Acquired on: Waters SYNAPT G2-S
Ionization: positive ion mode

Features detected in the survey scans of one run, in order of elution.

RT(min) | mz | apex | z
2.66 | 202.107 | 5.3e3 | -
2.66 | 344.046 | 1.8e3 | -
2.66 | 191.084 | 1.6e3 | -
2.66 | 132.081 | 1.4e3 | -
2.66 | 430.086 | 8.4e2 | -
2.66 | 165.065 | 7.6e2 | -
2.72 | 329.025 | 3.9e3 | 1
2.72 | 608.348 | 6.5e2 | -
2.72 | 386.016 | 5.6e2 | -
2.72 | 131.063 | 5.2e2 | -
2.72 | 504.750 | 5.0e2 | -
2.80 | 175.002 | 7.8e3 | -
2.80 | 603.112 | 6.6e3 | 1
2.80 | 137.094 | 6.4e3 | -
2.80 | 140.068 | 6.1e3 | -
2.80 | 120.019 | 3.5e3 | -
2.80 | 181.010 | 2.9e3 | -
2.80 | 291.140 | 2.6e3 | -
2.80 | 368.004 | 1.3e3 | -
2.80 | 207.968 | 1.1e3 | -
2.80 | 381.212 | 1.1e3 | -
2.80 | 253.972 | 1.0e3 | -
2.80 | 235.963 | 9.8e2 | -
2.80 | 652.105 | 9.5e2 | -
2.80 | 325.007 | 9.2e2 | -
2.80 | 272.969 | 8.8e2 | -
2.80 | 197.025 | 7.2e2 | -
2.86 | 591.084 | 8.0e3 | -
2.86 | 249.978 | 6.4e3 | -
2.86 | 311.031 | 5.9e3 | -
2.86 | 174.993 | 5.3e3 | -
2.86 | 327.002 | 4.8e3 | -
2.86 | 327.595 | 4.3e3 | 2
2.86 | 191.973 | 4.2e3 | -
2.86 | 208.975 | 3.3e3 | -
2.86 | 353.039 | 3.2e3 | -
2.86 | 454.040 | 3.2e3 | -
2.86 | 156.019 | 3.1e3 | -
2.86 | 525.140 | 2.9e3 | -
2.86 | 236.970 | 2.6e3 | -
